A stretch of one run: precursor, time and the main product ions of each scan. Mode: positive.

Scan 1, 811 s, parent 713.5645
101.096 [7%], 175.136 [6%], 205.807 [4%], 215.144 [5%], 248.171 [4%], 331.263 [5%], 349.327 [4%], 380.170 [4%], 380.245 [5%], 655.476 [5%], 710.548 [7%], 711.470 [6%], 711.556 [17%], 713.569 [100%]

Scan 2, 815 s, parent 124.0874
107.062 [2%], 124.087 [100%]

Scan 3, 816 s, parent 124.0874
122.970 [1%], 123.090 [14%], 124.038 [20%], 124.087 [100%]

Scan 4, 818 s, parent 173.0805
128.105 [9%], 130.056 [20%], 158.093 [4%], 173.079 [100%]

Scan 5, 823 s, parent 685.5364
80.945 [2%], 135.013 [2%], 263.164 [5%], 282.288 [2%], 294.278 [2%], 433.328 [2%], 595.508 [2%], 603.727 [2%], 616.535 [3%], 632.469 [3%], 682.556 [3%], 682.643 [4%], 683.518 [17%], 685.540 [100%]

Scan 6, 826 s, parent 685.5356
263.164 [5%], 310.089 [3%], 310.322 [2%], 358.870 [2%], 405.262 [2%], 418.133 [2%], 545.434 [3%], 560.492 [2%], 568.849 [2%], 631.477 [4%], 682.465 [3%], 683.469 [4%], 683.533 [10%], 685.541 [100%]

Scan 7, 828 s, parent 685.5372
176.081 [3%], 193.119 [4%], 221.123 [2%], 279.233 [3%], 441.341 [3%], 445.362 [2%], 543.514 [3%], 560.507 [4%], 611.454 [2%], 632.475 [3%], 682.552 [5%], 683.401 [2%], 683.520 [11%], 685.539 [100%]

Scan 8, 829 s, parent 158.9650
74.939 [10%], 86.095 [9%], 90.976 [100%], 100.072 [5%], 108.990 [8%], 158.965 [24%]

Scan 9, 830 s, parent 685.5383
197.154 [2%], 227.142 [2%], 298.120 [2%], 307.261 [2%], 324.202 [2%], 471.382 [2%], 561.505 [2%], 631.460 [3%], 649.618 [2%], 651.481 [2%], 682.539 [5%], 683.448 [2%], 683.518 [6%], 685.537 [100%]

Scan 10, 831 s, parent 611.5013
161.005 [3%], 177.174 [3%], 263.163 [5%], 471.393 [4%], 492.548 [4%], 528.499 [3%], 554.582 [4%], 565.561 [4%], 569.489 [4%], 608.502 [3%], 609.264 [5%], 609.391 [3%], 609.495 [29%], 611.504 [100%]

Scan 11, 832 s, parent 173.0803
113.070 [7%], 130.065 [5%], 131.062 [9%], 133.935 [7%], 159.087 [8%], 173.079 [100%]

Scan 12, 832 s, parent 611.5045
121.095 [7%], 175.045 [7%], 175.148 [8%], 263.160 [8%], 319.264 [7%], 331.260 [7%], 370.235 [6%], 448.193 [7%], 471.385 [6%], 573.527 [8%], 608.416 [9%], 609.413 [8%], 609.491 [40%], 611.502 [100%]

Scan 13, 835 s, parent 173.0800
100.077 [7%], 134.067 [7%], 173.079 [100%]

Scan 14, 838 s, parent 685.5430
136.906 [2%], 223.136 [2%], 313.280 [2%], 347.255 [2%], 394.253 [2%], 449.436 [2%], 485.397 [4%], 630.752 [3%], 631.479 [3%], 681.534 [2%], 682.555 [4%], 683.466 [3%], 683.517 [7%], 685.538 [100%]

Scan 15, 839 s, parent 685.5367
248.166 [2%], 251.112 [3%], 370.298 [2%], 396.165 [3%], 431.090 [2%], 450.306 [4%], 452.002 [2%], 545.369 [2%], 566.762 [3%], 649.245 [2%], 651.481 [3%], 682.550 [10%], 683.542 [4%], 685.542 [100%]

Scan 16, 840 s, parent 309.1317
83.053 [6%], 133.081 [8%], 140.910 [10%], 147.000 [5%], 175.035 [9%], 177.147 [9%], 179.144 [6%], 193.078 [9%], 239.126 [8%], 252.880 [7%], 268.297 [8%], 307.270 [10%], 309.131 [100%]

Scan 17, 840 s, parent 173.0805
130.048 [6%], 130.063 [8%], 131.042 [7%], 145.078 [7%], 156.992 [8%], 169.952 [11%], 173.080 [100%]

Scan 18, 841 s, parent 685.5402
119.090 [2%], 142.941 [2%], 250.259 [2%], 280.262 [2%], 299.066 [2%], 323.255 [2%], 325.334 [2%], 561.532 [4%], 660.009 [2%], 682.144 [2%], 682.548 [11%], 683.510 [8%], 683.564 [4%], 685.536 [100%]

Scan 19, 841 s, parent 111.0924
78.998 [23%], 89.000 [23%], 97.011 [60%], 100.014 [50%], 101.012 [21%], 109.016 [22%], 111.090 [100%]

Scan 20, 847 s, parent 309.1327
123.121 [8%], 142.901 [10%], 143.100 [12%], 148.910 [8%], 162.905 [14%], 167.011 [10%], 175.027 [32%], 196.863 [14%], 233.128 [8%], 236.932 [8%], 249.112 [8%], 309.130 [100%]

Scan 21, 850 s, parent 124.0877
81.030 [2%], 124.088 [100%]

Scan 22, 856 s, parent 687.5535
101.074 [3%], 186.130 [5%], 380.116 [3%], 545.416 [7%], 597.210 [3%], 615.960 [4%], 667.457 [4%], 667.793 [10%], 684.474 [4%], 684.574 [4%], 684.730 [4%], 685.442 [12%], 685.539 [33%], 687.553 [100%]

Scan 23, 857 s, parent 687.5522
137.026 [3%], 175.137 [4%], 179.112 [3%], 468.253 [5%], 487.430 [4%], 545.421 [4%], 587.361 [4%], 667.478 [4%], 680.644 [3%], 684.469 [4%], 684.595 [6%], 685.432 [6%], 685.540 [25%], 687.555 [100%]

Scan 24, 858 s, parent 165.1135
80.051 [13%], 119.976 [12%], 122.089 [13%], 124.086 [39%], 125.085 [11%], 147.092 [24%], 148.090 [33%], 149.082 [11%], 165.112 [100%]

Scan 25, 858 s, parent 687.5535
176.043 [3%], 222.176 [2%], 223.132 [5%], 263.167 [3%], 377.344 [2%], 619.462 [2%], 624.987 [2%], 667.791 [3%], 667.945 [3%], 684.524 [3%], 684.568 [3%], 685.433 [4%], 685.534 [32%], 687.553 [100%]

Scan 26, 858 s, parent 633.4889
90.976 [7%], 223.134 [5%], 270.162 [6%], 296.198 [7%], 324.202 [7%], 391.326 [5%], 433.000 [6%], 566.444 [7%], 615.558 [7%], 618.475 [6%], 630.515 [17%], 631.483 [16%], 631.531 [47%], 633.489 [100%]

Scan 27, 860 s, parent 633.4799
204.990 [4%], 227.105 [7%], 228.111 [3%], 272.249 [3%], 320.266 [4%], 324.206 [12%], 519.443 [4%], 565.448 [4%], 588.978 [3%], 627.957 [3%], 630.518 [13%], 631.446 [4%], 631.529 [40%], 633.484 [100%]

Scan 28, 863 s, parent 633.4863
80.944 [4%], 116.993 [5%], 231.023 [4%], 309.253 [4%], 326.225 [4%], 327.228 [6%], 565.462 [4%], 630.464 [6%], 630.515 [4%], 630.594 [4%], 631.411 [8%], 631.479 [11%], 631.531 [22%], 633.487 [100%]

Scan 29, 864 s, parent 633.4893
101.072 [4%], 223.136 [3%], 226.952 [4%], 241.119 [5%], 267.131 [3%], 269.149 [4%], 324.206 [7%], 326.217 [5%], 394.203 [3%], 630.506 [3%], 630.545 [7%], 631.454 [6%], 631.534 [15%], 633.482 [100%]

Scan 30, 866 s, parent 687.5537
117.094 [2%], 263.161 [4%], 447.379 [3%], 667.471 [2%], 668.774 [2%], 670.686 [2%], 684.570 [5%], 684.864 [2%], 685.150 [2%], 685.431 [7%], 685.478 [3%], 685.538 [5%], 685.576 [4%], 687.556 [100%]

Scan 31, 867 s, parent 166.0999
83.060 [86%], 124.089 [100%], 125.073 [27%], 148.088 [22%]

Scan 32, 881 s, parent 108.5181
85.006 [13%], 86.005 [31%], 87.004 [100%], 88.013 [18%], 90.947 [15%], 92.972 [18%], 96.011 [52%], 97.010 [60%], 97.945 [14%], 98.013 [53%], 99.009 [15%], 106.014 [14%]

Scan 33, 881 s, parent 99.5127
74.935 [5%], 76.931 [4%], 78.998 [21%], 85.994 [7%], 87.005 [16%], 88.004 [71%], 89.002 [17%], 92.953 [8%], 94.943 [4%], 96.009 [37%], 96.867 [3%], 97.010 [100%], 97.031 [7%], 98.008 [43%]

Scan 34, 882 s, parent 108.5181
77.989 [10%], 77.997 [10%], 82.998 [8%], 86.008 [16%], 87.005 [100%], 94.993 [8%], 95.013 [5%], 96.009 [64%], 97.009 [8%], 98.014 [66%], 102.942 [4%], 104.037 [5%], 105.016 [27%], 106.013 [6%]

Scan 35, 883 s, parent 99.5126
74.935 [5%], 79.000 [5%], 82.010 [5%], 86.980 [4%], 87.004 [69%], 88.004 [68%], 90.949 [17%], 91.007 [5%], 94.943 [6%], 95.991 [6%], 96.008 [35%], 97.009 [100%]

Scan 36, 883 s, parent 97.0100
83.085 [20%], 85.005 [14%], 87.003 [100%], 90.941 [16%], 94.926 [13%], 95.010 [9%]

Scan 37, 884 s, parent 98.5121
74.935 [6%], 77.997 [10%], 78.998 [10%], 84.005 [9%], 86.004 [10%], 87.004 [90%], 88.004 [42%], 88.950 [6%], 89.999 [6%], 95.012 [17%], 96.008 [94%], 96.985 [9%], 97.011 [100%]

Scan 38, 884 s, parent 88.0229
77.998 [100%], 85.007 [79%], 86.007 [35%], 88.024 [88%]

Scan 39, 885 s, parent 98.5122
82.013 [9%], 86.006 [19%], 87.004 [66%], 88.004 [72%], 88.022 [10%], 90.946 [8%], 96.009 [100%], 96.026 [14%], 97.009 [77%]

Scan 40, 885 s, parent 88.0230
77.000 [100%], 78.001 [94%], 86.006 [100%]

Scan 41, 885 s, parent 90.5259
74.974 [5%], 79.018 [14%], 86.022 [6%], 87.003 [100%], 87.036 [2%], 87.104 [3%], 88.003 [6%], 88.024 [27%]

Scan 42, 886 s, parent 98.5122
79.016 [6%], 86.005 [6%], 87.004 [100%], 88.004 [21%], 88.954 [6%], 96.010 [95%], 97.009 [63%]

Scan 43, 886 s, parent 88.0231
84.518 [22%], 86.006 [100%]

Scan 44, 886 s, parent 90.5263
77.998 [11%], 87.005 [100%], 87.119 [3%], 88.005 [13%], 88.023 [37%], 89.002 [4%]

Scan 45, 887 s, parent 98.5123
77.999 [12%], 79.016 [7%], 86.006 [17%], 87.005 [74%], 88.004 [25%], 88.022 [8%], 88.951 [6%], 90.949 [5%], 91.952 [8%], 92.947 [6%], 95.011 [21%], 96.010 [100%], 97.010 [36%]

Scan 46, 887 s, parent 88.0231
78.000 [100%], 85.004 [81%], 86.007 [97%]

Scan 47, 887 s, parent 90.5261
77.011 [4%], 77.999 [15%], 79.015 [5%], 86.870 [4%], 87.005 [100%], 87.065 [5%], 87.091 [4%], 88.004 [5%], 88.022 [11%], 89.005 [5%]

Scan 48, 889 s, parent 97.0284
77.997 [8%], 81.933 [10%], 87.003 [100%], 90.946 [16%], 94.011 [10%]

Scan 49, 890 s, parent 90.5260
75.980 [2%], 77.995 [3%], 79.019 [2%], 82.995 [2%], 86.018 [2%], 86.869 [1%], 87.004 [100%], 87.056 [2%], 88.004 [2%], 88.024 [11%]

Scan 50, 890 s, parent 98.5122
77.998 [11%], 86.006 [3%], 87.004 [85%], 88.004 [2%], 88.022 [2%], 90.948 [3%], 95.012 [5%], 95.967 [2%], 96.009 [100%], 97.010 [5%]

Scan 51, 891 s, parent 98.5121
77.000 [3%], 86.007 [9%], 86.973 [3%], 87.004 [71%], 87.084 [2%], 90.948 [17%], 91.942 [2%], 94.938 [5%], 95.012 [3%], 95.956 [3%], 96.009 [100%], 96.042 [2%], 96.053 [2%]

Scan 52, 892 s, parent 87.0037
78.000 [34%], 80.011 [27%], 84.018 [100%], 87.004 [40%]

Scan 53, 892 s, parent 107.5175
75.007 [7%], 77.017 [16%], 84.018 [30%], 85.016 [10%], 86.007 [24%], 88.949 [10%], 92.956 [19%], 93.020 [100%], 93.076 [5%], 95.010 [24%], 96.007 [30%], 102.026 [9%], 104.019 [22%], 105.029 [28%]

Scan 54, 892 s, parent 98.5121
77.999 [5%], 78.036 [2%], 86.005 [10%], 87.004 [100%], 88.004 [2%], 88.949 [2%], 90.948 [9%], 95.010 [4%], 96.009 [75%], 97.009 [2%]

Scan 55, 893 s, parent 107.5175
77.999 [14%], 81.999 [11%], 84.014 [31%], 86.007 [66%], 87.003 [28%], 87.992 [14%], 93.020 [100%], 95.012 [77%], 96.008 [12%], 97.952 [6%], 98.023 [20%], 102.025 [15%], 104.018 [13%]

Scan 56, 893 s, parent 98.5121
77.997 [14%], 86.006 [11%], 86.970 [3%], 87.004 [80%], 87.977 [2%], 88.951 [2%], 89.961 [2%], 90.947 [9%], 95.011 [11%], 96.009 [100%], 97.010 [7%]

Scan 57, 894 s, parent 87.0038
75.010 [37%], 77.002 [40%], 82.979 [27%], 84.016 [100%]

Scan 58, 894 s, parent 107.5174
75.010 [9%], 84.016 [34%], 86.007 [70%], 87.004 [14%], 93.019 [100%], 93.056 [15%], 94.025 [15%], 95.013 [77%], 96.007 [21%], 98.011 [21%]

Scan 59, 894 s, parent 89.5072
77.998 [8%], 83.001 [1%], 86.006 [5%], 87.004 [100%]

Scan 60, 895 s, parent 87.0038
75.008 [100%], 84.013 [94%], 87.003 [41%]

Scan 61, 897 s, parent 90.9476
75.933 [2%], 77.998 [9%], 78.110 [2%], 79.010 [3%], 81.938 [4%], 82.021 [3%], 87.004 [100%], 87.031 [2%], 88.000 [2%], 88.022 [3%], 90.946 [15%]

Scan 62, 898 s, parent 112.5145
87.004 [56%], 88.005 [31%], 88.950 [10%], 90.948 [99%], 93.021 [13%], 96.010 [30%], 97.010 [100%], 98.008 [27%], 99.012 [25%], 99.949 [10%], 100.945 [16%], 106.016 [40%], 107.014 [17%], 108.959 [17%]

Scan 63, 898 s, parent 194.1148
90.903 [17%], 90.947 [18%], 111.986 [19%], 132.959 [20%], 134.976 [16%], 135.045 [24%], 141.982 [12%], 148.990 [26%], 150.966 [19%], 153.980 [13%], 155.976 [26%], 164.985 [100%], 173.988 [63%], 191.996 [18%]

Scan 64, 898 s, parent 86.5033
75.012 [11%], 76.932 [7%], 84.959 [100%]

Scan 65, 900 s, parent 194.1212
80.059 [12%], 90.948 [12%], 116.964 [13%], 129.998 [14%], 136.954 [18%], 142.973 [12%], 148.995 [26%], 150.966 [16%], 155.978 [19%], 157.011 [13%], 164.986 [100%], 174.980 [24%], 182.994 [14%], 194.118 [28%]

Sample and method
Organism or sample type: Mus musculus
Acquired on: maXis
Preparation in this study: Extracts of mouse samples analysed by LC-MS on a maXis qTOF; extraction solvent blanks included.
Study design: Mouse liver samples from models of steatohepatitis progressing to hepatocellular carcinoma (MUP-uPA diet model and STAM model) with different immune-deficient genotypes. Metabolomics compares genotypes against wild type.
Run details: model: MUP-uPA; genotype: Rag1 knockout
Data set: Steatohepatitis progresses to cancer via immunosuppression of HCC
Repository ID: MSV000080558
